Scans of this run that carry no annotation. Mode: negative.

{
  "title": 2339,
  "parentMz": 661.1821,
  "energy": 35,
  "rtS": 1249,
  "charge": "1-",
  "mz_values": [411.200, 435.239, 453.227, 471.283, 495.145, 513.305, 525.222, 535.281, 567.344, 585.277, 601.362, 619.385, 629.327, 643.399],
  "intensity_values": [0.046, 0.054, 0.076, 0.729, 0.032, 0.196, 0.035, 0.041, 0.117, 0.522, 0.128, 0.131, 1.000, 0.288]
}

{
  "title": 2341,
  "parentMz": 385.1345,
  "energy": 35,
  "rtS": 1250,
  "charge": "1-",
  "mz_values": [339.210, 340.285],
  "intensity_values": [0.051, 1.000]
}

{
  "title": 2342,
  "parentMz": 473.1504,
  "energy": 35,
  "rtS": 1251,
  "mz_values": [133.085, 241.092, 295.165, 340.051, 341.152, 383.262, 387.125, 415.243, 425.924, 426.984, 429.045, 437.256, 453.412, 454.946],
  "intensity_values": [0.292, 0.060, 0.067, 0.104, 0.167, 1.000, 0.065, 0.061, 0.146, 0.458, 0.070, 0.128, 0.153, 0.063]
}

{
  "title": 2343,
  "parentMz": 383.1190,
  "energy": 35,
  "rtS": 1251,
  "mz_values": [113.005, 129.018, 157.074, 161.057, 175.019, 207.104, 247.150, 265.154, 321.294, 323.152, 337.073, 341.081, 347.206, 365.216],
  "intensity_values": [0.521, 0.111, 0.211, 0.178, 0.413, 0.665, 0.057, 0.060, 0.287, 0.629, 0.056, 0.101, 0.062, 1.000]
}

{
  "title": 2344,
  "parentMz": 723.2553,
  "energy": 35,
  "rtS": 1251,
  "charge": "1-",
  "mz_values": [380.960, 383.247, 483.181, 515.290, 591.692, 619.125, 676.463, 703.400, 705.042],
  "intensity_values": [0.043, 1.000, 0.013, 0.044, 0.012, 0.014, 0.018, 0.187, 0.035]
}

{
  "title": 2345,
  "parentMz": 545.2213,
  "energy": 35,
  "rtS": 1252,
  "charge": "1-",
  "mz_values": [205.154, 257.219, 324.220, 333.061, 351.281, 356.095, 383.261, 401.277, 413.199, 431.335, 447.139, 499.185, 527.037, 528.713],
  "intensity_values": [1.000, 0.064, 0.076, 0.145, 0.070, 0.065, 0.065, 0.082, 0.132, 0.114, 0.153, 0.417, 0.368, 0.122]
}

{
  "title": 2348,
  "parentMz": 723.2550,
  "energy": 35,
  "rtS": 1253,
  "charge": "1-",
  "mz_values": [383.225, 401.408, 515.180, 619.262, 633.061, 636.206, 703.309, 705.310],
  "intensity_values": [1.000, 0.011, 0.012, 0.065, 0.015, 0.010, 0.159, 0.017]
}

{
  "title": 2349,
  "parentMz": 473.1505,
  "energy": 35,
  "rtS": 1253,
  "mz_values": [133.086, 191.069, 313.061, 341.238, 381.234, 383.287, 385.049, 387.165, 389.312, 427.161, 429.234, 430.392, 437.128, 455.128],
  "intensity_values": [0.157, 0.048, 0.085, 0.172, 0.075, 1.000, 0.168, 0.057, 0.156, 0.247, 0.170, 0.078, 0.173, 0.107]
}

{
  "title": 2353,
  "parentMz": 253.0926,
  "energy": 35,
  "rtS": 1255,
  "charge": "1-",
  "mz_values": [74.879, 167.049, 207.135, 209.226],
  "intensity_values": [0.017, 0.043, 1.000, 0.035]
}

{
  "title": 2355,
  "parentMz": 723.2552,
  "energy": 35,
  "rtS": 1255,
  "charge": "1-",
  "mz_values": [287.213, 340.219, 383.142, 384.031, 515.525, 590.268, 624.122, 634.308, 678.005, 680.334, 703.511, 704.708, 706.264],
  "intensity_values": [0.137, 0.156, 1.000, 0.049, 0.418, 0.045, 0.091, 0.061, 0.045, 0.061, 0.964, 0.531, 0.118]
}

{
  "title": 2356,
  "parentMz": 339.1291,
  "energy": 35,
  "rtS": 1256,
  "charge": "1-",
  "mz_values": [100.953, 112.974, 125.045, 131.029, 143.001, 161.008, 162.045, 207.050, 208.055, 233.076, 293.180],
  "intensity_values": [0.020, 0.020, 0.011, 0.010, 0.012, 0.073, 0.015, 1.000, 0.302, 0.018, 0.014]
}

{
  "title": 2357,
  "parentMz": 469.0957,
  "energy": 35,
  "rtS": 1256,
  "mz_values": [216.900, 260.859, 292.157, 320.025, 321.318, 339.291, 362.182, 376.229, 383.312, 384.381, 385.224, 422.291, 423.150, 451.150],
  "intensity_values": [0.037, 0.056, 0.041, 0.088, 0.044, 0.624, 0.059, 0.030, 0.440, 0.638, 1.000, 0.206, 0.889, 0.081]
}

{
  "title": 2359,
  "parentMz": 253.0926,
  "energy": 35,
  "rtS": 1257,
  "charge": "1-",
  "mz_values": [120.955, 155.049, 207.015, 208.784, 219.259],
  "intensity_values": [0.027, 0.013, 1.000, 0.012, 0.033]
}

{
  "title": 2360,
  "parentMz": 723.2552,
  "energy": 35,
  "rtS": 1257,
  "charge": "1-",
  "mz_values": [383.219, 384.215, 442.971, 514.843, 532.402, 541.131, 578.166, 590.575, 591.186, 625.873, 680.352, 703.411, 704.354, 706.352],
  "intensity_values": [1.000, 0.882, 0.138, 0.058, 0.073, 0.048, 0.115, 0.076, 0.048, 0.125, 0.099, 0.842, 0.406, 0.402]
}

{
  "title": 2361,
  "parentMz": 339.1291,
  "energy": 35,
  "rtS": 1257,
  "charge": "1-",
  "mz_values": [100.910, 113.050, 125.003, 159.058, 161.006, 162.053, 207.070, 208.052, 233.057, 293.069],
  "intensity_values": [0.014, 0.017, 0.014, 0.011, 0.075, 0.010, 1.000, 0.213, 0.012, 0.013]
}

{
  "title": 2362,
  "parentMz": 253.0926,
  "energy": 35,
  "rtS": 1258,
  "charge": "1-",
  "mz_values": [137.958, 167.843, 208.198, 226.106],
  "intensity_values": [0.472, 0.883, 1.000, 0.881]
}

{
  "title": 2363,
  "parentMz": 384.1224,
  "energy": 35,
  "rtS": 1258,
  "mz_values": [112.924, 113.925, 157.980, 175.013, 175.947, 190.033, 207.127, 208.085, 266.239, 308.326, 322.194, 322.954, 324.123, 366.210],
  "intensity_values": [0.247, 0.163, 0.043, 0.178, 0.173, 0.061, 0.551, 0.530, 0.195, 0.044, 0.156, 0.177, 0.251, 1.000]
}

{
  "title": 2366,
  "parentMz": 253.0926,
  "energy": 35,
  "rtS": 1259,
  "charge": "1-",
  "mz_values": [191.980, 207.959, 210.043, 235.880],
  "intensity_values": [0.170, 1.000, 0.265, 0.152]
}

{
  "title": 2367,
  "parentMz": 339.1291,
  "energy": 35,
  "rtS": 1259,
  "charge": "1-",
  "mz_values": [100.962, 113.043, 130.997, 159.060, 161.088, 161.932, 207.053, 208.045, 233.101, 293.146],
  "intensity_values": [0.015, 0.017, 0.010, 0.013, 0.077, 0.017, 1.000, 0.341, 0.018, 0.011]
}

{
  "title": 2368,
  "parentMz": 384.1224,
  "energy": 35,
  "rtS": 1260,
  "mz_values": [112.973, 114.007, 157.051, 173.192, 174.919, 176.082, 207.088, 208.085, 247.827, 322.221, 323.321, 324.216, 365.241, 366.245],
  "intensity_values": [0.416, 0.383, 0.087, 0.080, 0.371, 0.105, 0.598, 0.619, 0.067, 0.287, 0.171, 0.399, 0.112, 1.000]
}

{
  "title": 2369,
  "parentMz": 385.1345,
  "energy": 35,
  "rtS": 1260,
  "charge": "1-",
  "mz_values": [123.042, 137.855, 153.074, 197.065, 225.108, 267.044, 327.121, 339.239, 340.412, 341.163],
  "intensity_values": [0.014, 0.018, 0.130, 0.054, 0.179, 0.048, 0.012, 0.060, 0.164, 1.000]
}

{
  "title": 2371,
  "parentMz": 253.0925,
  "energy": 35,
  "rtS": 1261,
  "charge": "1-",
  "mz_values": [165.109, 208.048, 209.227, 210.183, 236.108],
  "intensity_values": [0.098, 0.304, 0.803, 0.746, 1.000]
}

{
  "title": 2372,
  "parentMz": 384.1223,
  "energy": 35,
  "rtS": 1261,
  "mz_values": [112.900, 119.907, 143.045, 156.989, 158.176, 161.076, 175.989, 207.025, 208.214, 322.291, 323.244, 324.089, 365.204, 366.260],
  "intensity_values": [0.339, 0.198, 0.226, 0.266, 0.176, 0.175, 0.349, 0.563, 0.600, 0.284, 0.240, 0.390, 0.147, 1.000]
}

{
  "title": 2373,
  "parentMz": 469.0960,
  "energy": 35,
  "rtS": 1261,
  "mz_values": [216.020, 260.165, 260.939, 278.886, 295.957, 320.088, 321.191, 339.126, 362.006, 383.172, 384.428, 385.076, 422.874, 424.986],
  "intensity_values": [0.036, 0.031, 0.056, 0.047, 0.042, 0.106, 0.054, 1.000, 0.107, 0.282, 0.201, 0.854, 0.932, 0.040]
}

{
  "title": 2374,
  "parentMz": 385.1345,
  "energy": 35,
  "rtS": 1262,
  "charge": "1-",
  "mz_values": [123.007, 138.078, 152.936, 197.039, 225.063, 267.091, 339.275, 340.340, 341.267],
  "intensity_values": [0.011, 0.012, 0.091, 0.049, 0.131, 0.053, 0.083, 0.277, 1.000]
}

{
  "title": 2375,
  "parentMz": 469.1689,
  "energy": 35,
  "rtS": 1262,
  "mz_values": [216.945, 260.936, 320.133, 321.030, 339.216, 340.332, 361.092, 362.163, 383.294, 384.145, 385.016, 422.375, 423.099, 425.281],
  "intensity_values": [0.046, 0.047, 0.215, 0.057, 0.976, 0.041, 0.049, 0.096, 0.380, 0.216, 1.000, 0.262, 0.928, 0.040]
}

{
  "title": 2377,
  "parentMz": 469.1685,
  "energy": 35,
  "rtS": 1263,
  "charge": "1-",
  "mz_values": [260.834, 278.129, 320.037, 320.963, 339.179, 340.401, 362.144, 382.203, 383.239, 384.992, 422.485, 423.101, 425.052, 451.062],
  "intensity_values": [0.089, 0.047, 0.102, 0.076, 0.863, 0.046, 0.096, 0.063, 0.304, 1.000, 0.328, 0.494, 0.077, 0.100]
}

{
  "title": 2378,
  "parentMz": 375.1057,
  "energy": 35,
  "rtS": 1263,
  "mz_values": [228.939, 237.230, 339.262, 345.876],
  "intensity_values": [0.017, 0.015, 1.000, 0.011]
}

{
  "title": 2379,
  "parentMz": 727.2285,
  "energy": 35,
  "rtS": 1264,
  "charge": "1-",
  "mz_values": [225.110, 383.260, 384.317, 387.078],
  "intensity_values": [0.039, 0.035, 0.053, 1.000]
}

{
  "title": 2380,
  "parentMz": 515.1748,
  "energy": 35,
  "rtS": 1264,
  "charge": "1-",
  "mz_values": [178.946, 269.290, 342.988, 348.934, 353.079, 383.231, 401.145, 424.882, 426.856, 469.221, 495.068, 497.269],
  "intensity_values": [0.093, 0.109, 0.213, 0.173, 0.317, 0.176, 0.201, 0.364, 1.000, 0.841, 0.526, 0.636]
}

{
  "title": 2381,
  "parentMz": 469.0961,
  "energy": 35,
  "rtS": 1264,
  "mz_values": [217.017, 260.905, 320.030, 321.048, 324.655, 334.064, 339.264, 362.152, 383.262, 384.294, 385.172, 422.467, 423.105, 425.425],
  "intensity_values": [0.073, 0.091, 0.174, 0.125, 0.056, 0.071, 1.000, 0.212, 0.095, 0.255, 0.390, 0.354, 0.266, 0.044]
}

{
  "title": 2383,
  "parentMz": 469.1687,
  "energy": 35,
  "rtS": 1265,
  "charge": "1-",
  "mz_values": [260.920, 277.995, 320.187, 321.171, 324.053, 335.080, 339.224, 348.399, 362.166, 363.150, 383.253, 385.033, 423.203, 424.996],
  "intensity_values": [0.065, 0.027, 0.146, 0.047, 0.058, 0.032, 1.000, 0.032, 0.163, 0.038, 0.110, 0.574, 0.362, 0.036]
}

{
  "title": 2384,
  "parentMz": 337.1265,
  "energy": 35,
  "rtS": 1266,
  "mz_values": [101.042, 115.041, 143.160, 156.969, 168.981, 174.065, 175.008, 181.216, 197.058, 204.991, 258.974, 277.147, 293.159, 319.101],
  "intensity_values": [0.042, 0.136, 0.068, 0.040, 0.081, 0.037, 0.116, 0.045, 0.054, 0.067, 0.043, 1.000, 0.061, 0.232]
}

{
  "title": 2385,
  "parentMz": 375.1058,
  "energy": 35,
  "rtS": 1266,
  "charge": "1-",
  "mz_values": [339.245, 357.095],
  "intensity_values": [1.000, 0.021]
}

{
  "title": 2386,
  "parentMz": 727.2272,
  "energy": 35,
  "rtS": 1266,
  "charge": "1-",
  "mz_values": [225.006, 267.077, 383.299, 384.299, 387.141],
  "intensity_values": [0.033, 0.011, 0.023, 0.033, 1.000]
}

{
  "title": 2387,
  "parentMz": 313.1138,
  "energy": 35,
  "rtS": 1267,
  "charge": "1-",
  "mz_values": [129.059, 143.135, 223.147, 229.141, 267.131, 269.243, 294.939],
  "intensity_values": [0.018, 0.013, 0.011, 0.042, 1.000, 0.030, 0.019]
}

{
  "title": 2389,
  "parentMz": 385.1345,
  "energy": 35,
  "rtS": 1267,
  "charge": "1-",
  "mz_values": [339.166],
  "intensity_values": [1.000]
}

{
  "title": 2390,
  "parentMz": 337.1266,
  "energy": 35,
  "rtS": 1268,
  "mz_values": [112.961, 128.842, 135.050, 174.227, 174.982, 208.889, 214.950, 221.202, 265.195, 274.897, 277.193, 291.181, 293.260, 319.226],
  "intensity_values": [0.024, 0.038, 0.022, 0.023, 0.073, 0.018, 0.023, 0.036, 0.028, 0.032, 1.000, 0.035, 0.091, 0.198]
}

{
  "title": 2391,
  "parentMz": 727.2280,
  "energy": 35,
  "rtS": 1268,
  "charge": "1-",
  "mz_values": [224.964, 383.174, 384.305, 387.099],
  "intensity_values": [0.026, 0.027, 0.023, 1.000]
}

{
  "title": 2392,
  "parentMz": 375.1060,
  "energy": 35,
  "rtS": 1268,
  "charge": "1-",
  "mz_values": [259.266, 329.120, 331.147, 339.214, 356.984],
  "intensity_values": [0.013, 0.016, 0.019, 1.000, 0.031]
}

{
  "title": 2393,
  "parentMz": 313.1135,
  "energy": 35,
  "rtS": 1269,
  "mz_values": [199.073, 201.036, 219.126, 229.081, 241.079, 253.034, 267.107, 269.140, 270.820, 294.332, 295.260],
  "intensity_values": [0.018, 0.027, 0.019, 0.048, 0.025, 0.031, 1.000, 0.015, 0.023, 0.047, 0.031]
}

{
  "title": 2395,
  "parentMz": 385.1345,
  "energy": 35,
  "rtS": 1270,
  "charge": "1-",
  "mz_values": [339.162],
  "intensity_values": [1.000]
}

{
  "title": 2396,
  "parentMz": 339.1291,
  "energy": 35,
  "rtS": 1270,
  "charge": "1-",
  "mz_values": [100.921, 112.911, 124.950, 158.995, 160.954, 207.038, 233.082, 292.917],
  "intensity_values": [0.020, 0.019, 0.014, 0.010, 0.068, 1.000, 0.019, 0.015]
}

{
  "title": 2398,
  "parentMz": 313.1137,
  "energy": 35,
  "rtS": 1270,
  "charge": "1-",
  "mz_values": [156.970, 191.120, 216.935, 223.039, 229.086, 240.986, 250.958, 267.120, 268.921, 294.269, 295.133],
  "intensity_values": [0.012, 0.011, 0.012, 0.044, 0.030, 0.012, 0.060, 1.000, 0.047, 0.029, 0.080]
}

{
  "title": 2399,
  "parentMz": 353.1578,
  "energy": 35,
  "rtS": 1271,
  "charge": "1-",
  "mz_values": [146.887, 162.962, 191.058, 204.934, 229.770, 230.879, 237.121, 246.889, 262.270, 263.095, 307.072, 309.117, 310.076, 335.177],
  "intensity_values": [0.093, 0.405, 0.054, 0.041, 0.048, 0.035, 0.089, 0.072, 0.037, 0.033, 0.164, 1.000, 0.048, 0.175]
}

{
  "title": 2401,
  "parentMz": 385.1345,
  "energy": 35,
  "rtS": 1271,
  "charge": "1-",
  "mz_values": [339.163],
  "intensity_values": [1.000]
}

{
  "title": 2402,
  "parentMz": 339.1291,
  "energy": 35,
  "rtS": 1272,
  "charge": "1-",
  "mz_values": [100.963, 112.915, 158.940, 161.020, 207.013, 233.129, 293.163],
  "intensity_values": [0.022, 0.017, 0.017, 0.064, 1.000, 0.021, 0.016]
}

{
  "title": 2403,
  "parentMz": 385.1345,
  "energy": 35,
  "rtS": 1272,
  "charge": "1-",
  "mz_values": [339.145, 340.192],
  "intensity_values": [0.109, 1.000]
}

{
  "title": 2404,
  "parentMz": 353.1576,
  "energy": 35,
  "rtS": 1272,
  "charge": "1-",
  "mz_values": [144.986, 162.904, 173.170, 204.985, 206.945, 261.098, 263.088, 264.793, 293.082, 307.031, 308.189, 309.063, 319.039, 335.155],
  "intensity_values": [0.065, 1.000, 0.072, 0.161, 0.076, 0.101, 0.066, 0.066, 0.086, 0.453, 0.495, 0.865, 0.067, 0.248]
}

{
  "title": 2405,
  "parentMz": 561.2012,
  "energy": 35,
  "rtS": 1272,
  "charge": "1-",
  "mz_values": [221.137, 227.150, 237.265, 339.134, 369.147, 392.930, 399.413, 447.029, 470.891, 501.278, 515.209, 543.136, 552.027],
  "intensity_values": [1.000, 0.019, 0.017, 0.045, 0.031, 0.015, 0.092, 0.018, 0.052, 0.015, 0.079, 0.033, 0.024]
}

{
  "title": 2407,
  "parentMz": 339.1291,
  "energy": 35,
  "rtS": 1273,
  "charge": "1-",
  "mz_values": [101.000, 125.014, 159.013, 161.031, 207.139, 233.153, 293.179],
  "intensity_values": [0.017, 0.011, 0.012, 0.068, 1.000, 0.019, 0.012]
}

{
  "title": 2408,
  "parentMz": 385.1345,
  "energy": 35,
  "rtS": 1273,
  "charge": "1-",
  "mz_values": [339.287, 340.192],
  "intensity_values": [0.101, 1.000]
}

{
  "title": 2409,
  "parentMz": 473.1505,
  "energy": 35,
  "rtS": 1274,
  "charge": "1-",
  "mz_values": [133.092, 179.076, 286.223, 311.058, 341.397, 342.319, 357.134, 383.332, 386.951, 389.172, 397.287, 427.109, 453.229, 455.185],
  "intensity_values": [0.194, 0.219, 0.198, 0.309, 0.721, 0.831, 0.191, 0.558, 0.340, 0.254, 0.195, 1.000, 0.973, 0.476]
}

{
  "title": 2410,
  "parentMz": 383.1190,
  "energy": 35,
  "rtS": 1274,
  "mz_values": [112.863, 115.048, 129.035, 156.928, 160.972, 175.045, 207.146, 251.140, 265.167, 305.357, 321.133, 323.254, 339.132, 365.181],
  "intensity_values": [0.601, 0.086, 0.095, 0.170, 0.386, 0.361, 0.846, 0.220, 0.226, 0.051, 0.246, 1.000, 0.070, 0.893]
}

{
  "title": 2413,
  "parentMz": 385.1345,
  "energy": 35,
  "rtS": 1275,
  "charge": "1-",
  "mz_values": [339.247, 340.249],
  "intensity_values": [0.094, 1.000]
}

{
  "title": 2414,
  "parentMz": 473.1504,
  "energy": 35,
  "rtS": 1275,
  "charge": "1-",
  "mz_values": [132.833, 327.112, 341.260, 377.093, 383.130, 387.283, 387.974, 409.093, 427.219, 442.394, 443.307, 450.476, 453.096, 455.942],
  "intensity_values": [0.144, 0.098, 0.438, 0.114, 0.187, 0.408, 0.198, 0.136, 1.000, 0.162, 0.099, 0.347, 0.662, 0.437]
}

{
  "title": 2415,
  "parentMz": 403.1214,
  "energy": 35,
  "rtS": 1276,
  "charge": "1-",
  "mz_values": [154.151, 168.804, 213.081, 216.998, 246.913, 256.868, 275.170, 291.121, 339.202, 357.148, 382.948, 385.007],
  "intensity_values": [0.143, 0.080, 0.036, 0.051, 0.433, 0.196, 0.044, 0.142, 0.128, 1.000, 0.154, 0.069]
}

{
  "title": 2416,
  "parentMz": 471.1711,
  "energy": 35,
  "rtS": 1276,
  "mz_values": [219.029, 251.104, 263.006, 309.211, 339.076, 341.241, 343.081, 354.236, 364.105, 381.096, 384.971, 387.131, 424.979, 439.288],
  "intensity_values": [0.176, 0.200, 0.023, 0.076, 0.322, 0.569, 0.027, 0.027, 0.024, 0.035, 0.213, 0.644, 1.000, 0.035]
}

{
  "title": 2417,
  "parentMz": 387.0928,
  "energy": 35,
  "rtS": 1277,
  "mz_values": [122.906, 137.992, 153.058, 197.098, 225.120, 267.034, 327.107, 339.299, 340.266, 341.188],
  "intensity_values": [0.013, 0.016, 0.161, 0.053, 0.187, 0.085, 0.012, 0.064, 0.095, 1.000]
}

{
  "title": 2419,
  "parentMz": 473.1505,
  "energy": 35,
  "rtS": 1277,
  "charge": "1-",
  "mz_values": [302.696, 339.159, 340.718, 342.217, 383.329, 387.100, 395.087, 413.217, 426.266, 427.229, 429.044, 437.120, 453.330, 455.162],
  "intensity_values": [0.418, 0.838, 0.778, 0.289, 1.000, 0.515, 0.344, 0.708, 0.499, 0.710, 0.407, 0.386, 0.396, 0.439]
}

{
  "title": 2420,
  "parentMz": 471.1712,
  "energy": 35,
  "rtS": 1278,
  "mz_values": [219.136, 251.058, 262.881, 301.209, 336.998, 339.161, 341.241, 387.150, 422.753, 423.795, 425.032, 427.450, 461.443, 462.191],
  "intensity_values": [0.134, 0.097, 0.104, 0.048, 0.022, 0.296, 0.503, 0.406, 0.034, 0.026, 1.000, 0.059, 0.022, 0.058]
}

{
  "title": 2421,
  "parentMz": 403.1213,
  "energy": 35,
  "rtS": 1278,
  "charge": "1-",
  "mz_values": [169.135, 235.074, 303.062, 316.881, 319.130, 341.115, 356.997, 359.144, 383.276, 385.232],
  "intensity_values": [0.506, 0.393, 0.186, 0.181, 0.527, 0.239, 0.890, 0.867, 0.312, 1.000]
}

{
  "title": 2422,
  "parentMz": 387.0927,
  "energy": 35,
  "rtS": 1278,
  "mz_values": [123.010, 137.949, 153.007, 197.070, 225.056, 267.096, 339.277, 340.232, 341.178],
  "intensity_values": [0.012, 0.014, 0.125, 0.055, 0.132, 0.052, 0.151, 0.758, 1.000]
}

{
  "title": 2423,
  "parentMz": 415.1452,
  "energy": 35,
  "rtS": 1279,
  "mz_values": [178.972, 181.061, 325.285, 339.256, 343.208, 368.080, 369.163, 370.955, 379.308],
  "intensity_values": [0.050, 0.108, 0.121, 1.000, 0.067, 0.126, 0.859, 0.189, 0.448]
}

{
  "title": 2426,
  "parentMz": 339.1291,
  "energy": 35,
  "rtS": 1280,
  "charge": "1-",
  "mz_values": [100.997, 112.968, 125.020, 160.977, 162.101, 207.058, 208.076, 233.038, 293.169],
  "intensity_values": [0.016, 0.017, 0.014, 0.076, 0.025, 1.000, 0.350, 0.016, 0.014]
}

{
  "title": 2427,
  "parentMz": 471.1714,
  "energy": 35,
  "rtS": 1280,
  "mz_values": [219.033, 251.305, 262.963, 281.050, 305.301, 309.240, 339.212, 341.107, 378.865, 385.132, 387.029, 425.126, 427.117, 437.307],
  "intensity_values": [0.073, 0.150, 0.165, 0.052, 0.052, 0.046, 0.343, 1.000, 0.050, 0.169, 0.834, 0.702, 0.081, 0.050]
}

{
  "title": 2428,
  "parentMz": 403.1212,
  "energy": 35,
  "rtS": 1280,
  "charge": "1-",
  "mz_values": [138.943, 158.833, 169.089, 205.231, 230.971, 282.863, 288.960, 302.935, 320.884, 327.275, 356.845, 359.243, 373.119, 383.171],
  "intensity_values": [0.209, 0.070, 0.155, 0.132, 0.121, 0.146, 0.062, 0.161, 0.042, 0.093, 1.000, 0.053, 0.258, 0.086]
}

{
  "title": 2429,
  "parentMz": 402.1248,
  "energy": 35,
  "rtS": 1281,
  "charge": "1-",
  "mz_values": [136.885, 268.963, 288.023, 303.035, 317.833, 338.110, 344.298, 353.980, 356.129, 357.651, 384.387],
  "intensity_values": [0.042, 0.032, 0.114, 0.103, 0.076, 0.021, 0.088, 0.044, 1.000, 0.183, 0.048]
}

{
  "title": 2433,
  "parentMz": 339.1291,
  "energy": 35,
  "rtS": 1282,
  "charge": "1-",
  "mz_values": [100.997, 113.013, 148.902, 158.990, 161.037, 162.122, 207.088, 208.128, 233.068, 234.120, 293.072],
  "intensity_values": [0.019, 0.016, 0.011, 0.011, 0.079, 0.026, 1.000, 0.422, 0.016, 0.016, 0.013]
}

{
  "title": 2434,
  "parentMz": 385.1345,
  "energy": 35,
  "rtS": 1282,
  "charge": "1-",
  "mz_values": [138.087, 153.075, 197.064, 225.003, 267.105, 327.051, 339.229, 340.182, 341.236],
  "intensity_values": [0.012, 0.098, 0.042, 0.121, 0.054, 0.015, 0.072, 0.329, 1.000]
}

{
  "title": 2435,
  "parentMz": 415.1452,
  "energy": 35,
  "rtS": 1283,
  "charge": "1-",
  "mz_values": [277.176, 317.247, 323.099, 339.269, 354.824, 369.183],
  "intensity_values": [0.056, 0.350, 0.194, 1.000, 0.097, 0.177]
}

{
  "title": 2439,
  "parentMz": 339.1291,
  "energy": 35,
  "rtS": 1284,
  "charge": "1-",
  "mz_values": [101.010, 112.978, 124.989, 161.016, 162.138, 207.064, 208.029, 233.022, 293.124],
  "intensity_values": [0.022, 0.016, 0.015, 0.080, 0.017, 1.000, 0.327, 0.015, 0.014]
}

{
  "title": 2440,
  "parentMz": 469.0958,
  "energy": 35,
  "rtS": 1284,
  "mz_values": [216.808, 260.985, 320.136, 321.214, 337.032, 339.186, 385.239, 393.191, 407.126, 422.311, 422.994, 424.454, 425.237, 451.523],
  "intensity_values": [0.036, 0.041, 0.076, 0.042, 0.049, 0.462, 0.577, 0.041, 0.051, 0.149, 1.000, 0.047, 0.165, 0.051]
}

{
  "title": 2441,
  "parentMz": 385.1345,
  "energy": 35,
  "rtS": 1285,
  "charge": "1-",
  "mz_values": [153.088, 197.103, 225.113, 267.111, 339.150, 340.361, 341.183],
  "intensity_values": [0.079, 0.029, 0.107, 0.034, 0.060, 0.197, 1.000]
}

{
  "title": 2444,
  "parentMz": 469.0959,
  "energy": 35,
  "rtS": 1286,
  "mz_values": [260.875, 307.265, 321.207, 329.130, 335.058, 337.140, 339.203, 362.173, 363.062, 384.950, 422.370, 423.015, 425.276, 442.040],
  "intensity_values": [0.034, 0.027, 0.033, 0.030, 0.039, 0.062, 0.438, 0.040, 0.054, 0.882, 0.247, 1.000, 0.049, 0.030]
}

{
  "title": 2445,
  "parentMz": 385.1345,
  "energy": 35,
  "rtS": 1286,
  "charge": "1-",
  "mz_values": [152.993, 197.110, 225.067, 267.058, 339.180, 340.336, 341.174],
  "intensity_values": [0.076, 0.029, 0.101, 0.027, 0.084, 0.383, 1.000]
}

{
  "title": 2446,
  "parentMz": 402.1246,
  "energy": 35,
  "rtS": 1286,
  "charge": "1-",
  "mz_values": [203.019, 256.241, 276.105, 356.112, 358.654],
  "intensity_values": [0.051, 0.019, 0.043, 1.000, 0.014]
}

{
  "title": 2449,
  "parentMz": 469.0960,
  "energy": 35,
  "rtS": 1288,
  "mz_values": [299.231, 320.180, 321.069, 339.219, 362.190, 362.991, 365.251, 381.147, 385.112, 394.439, 422.504, 423.130, 425.158, 451.296],
  "intensity_values": [0.034, 0.087, 0.033, 0.496, 0.037, 0.042, 0.040, 0.027, 1.000, 0.029, 0.238, 0.974, 0.061, 0.055]
}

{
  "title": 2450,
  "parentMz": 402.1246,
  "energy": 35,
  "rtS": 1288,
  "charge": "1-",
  "mz_values": [291.790, 305.057, 328.974, 336.022, 342.329, 356.018, 357.089, 358.121, 373.849, 383.261, 384.268],
  "intensity_values": [0.067, 0.036, 0.047, 0.035, 0.056, 1.000, 0.029, 0.041, 0.164, 0.031, 0.186]
}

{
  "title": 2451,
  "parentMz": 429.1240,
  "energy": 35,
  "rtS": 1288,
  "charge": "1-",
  "mz_values": [217.172, 227.238, 286.932, 297.253, 331.167, 339.241, 340.218, 341.080, 365.193, 383.195, 383.858, 393.036, 411.257],
  "intensity_values": [0.011, 0.012, 0.011, 0.131, 0.037, 0.967, 0.064, 0.127, 0.020, 1.000, 0.026, 0.031, 0.061]
}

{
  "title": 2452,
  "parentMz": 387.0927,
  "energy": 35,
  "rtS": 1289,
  "mz_values": [137.983, 153.023, 197.093, 225.072, 266.986, 327.106, 339.334, 340.294, 341.183],
  "intensity_values": [0.021, 0.175, 0.087, 0.221, 0.091, 0.016, 0.098, 0.401, 1.000]
}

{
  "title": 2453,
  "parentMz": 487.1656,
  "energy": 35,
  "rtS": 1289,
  "mz_values": [147.056, 175.118, 250.899, 317.222, 325.124, 339.190, 341.211, 342.404, 356.312, 395.172, 397.036, 403.212, 441.067, 469.131],
  "intensity_values": [0.200, 0.065, 0.035, 0.037, 0.042, 0.420, 0.699, 0.059, 0.040, 0.038, 0.037, 0.082, 0.217, 1.000]
}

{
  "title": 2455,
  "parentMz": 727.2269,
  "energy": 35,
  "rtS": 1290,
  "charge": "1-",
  "mz_values": [225.091, 266.902, 387.123],
  "intensity_values": [0.036, 0.021, 1.000]
}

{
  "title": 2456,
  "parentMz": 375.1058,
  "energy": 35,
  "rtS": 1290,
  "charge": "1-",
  "mz_values": [163.026, 287.174, 331.035, 339.208],
  "intensity_values": [0.012, 0.100, 0.016, 1.000]
}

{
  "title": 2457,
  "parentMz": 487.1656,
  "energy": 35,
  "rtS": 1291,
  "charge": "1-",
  "mz_values": [144.963, 146.996, 276.879, 339.185, 340.125, 341.223, 343.279, 354.810, 357.156, 392.163, 397.490, 400.313, 469.165, 477.738],
  "intensity_values": [0.130, 0.938, 0.051, 0.411, 0.175, 0.405, 0.101, 0.066, 0.054, 0.223, 0.151, 0.136, 1.000, 0.126]
}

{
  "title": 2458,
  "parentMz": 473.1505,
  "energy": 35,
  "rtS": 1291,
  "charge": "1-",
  "mz_values": [137.067, 241.135, 303.372, 325.268, 342.163, 383.245, 388.093, 390.425, 414.001, 427.009, 428.420, 429.837, 456.142, 464.772],
  "intensity_values": [0.091, 0.090, 0.340, 0.080, 0.254, 0.665, 0.133, 0.404, 0.140, 0.083, 1.000, 0.114, 0.908, 0.555]
}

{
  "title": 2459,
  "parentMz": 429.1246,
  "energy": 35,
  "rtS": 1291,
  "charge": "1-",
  "mz_values": [292.900, 295.194, 297.024, 307.258, 319.306, 330.768, 335.214, 339.192, 340.167, 341.275, 367.192, 383.217, 384.261, 385.304],
  "intensity_values": [0.015, 0.032, 0.081, 0.027, 0.020, 0.032, 0.019, 0.969, 0.027, 0.080, 0.028, 1.000, 0.013, 0.021]
}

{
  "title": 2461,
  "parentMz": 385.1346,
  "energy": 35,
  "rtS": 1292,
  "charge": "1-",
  "mz_values": [339.175],
  "intensity_values": [1.000]
}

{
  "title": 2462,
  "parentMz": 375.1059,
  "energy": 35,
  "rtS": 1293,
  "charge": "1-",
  "mz_values": [163.126, 287.062, 331.149, 339.267],
  "intensity_values": [0.013, 0.031, 0.011, 1.000]
}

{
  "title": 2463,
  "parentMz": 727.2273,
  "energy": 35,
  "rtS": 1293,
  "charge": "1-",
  "mz_values": [225.002, 267.119, 387.073],
  "intensity_values": [0.029, 0.014, 1.000]
}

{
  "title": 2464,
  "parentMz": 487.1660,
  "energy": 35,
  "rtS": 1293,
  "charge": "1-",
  "mz_values": [145.901, 146.933, 339.087, 340.402, 341.286, 355.073, 359.337, 403.330, 425.124, 441.157, 443.949, 455.205, 456.852, 469.146],
  "intensity_values": [0.101, 0.788, 0.546, 0.113, 0.409, 0.098, 0.114, 0.074, 0.068, 0.088, 0.077, 0.101, 0.178, 1.000]
}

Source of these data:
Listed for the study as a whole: Petroselinum crispum, blank sample
Instrument: LTQ-FT (Thermo Fisher Scientific)
This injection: treatment: cultivation shelf grown, 15N labeled; organism: Petroselinum crispum; tissue: shoot; cultivar: Paramount
Title: LC-MS analysis of parsley
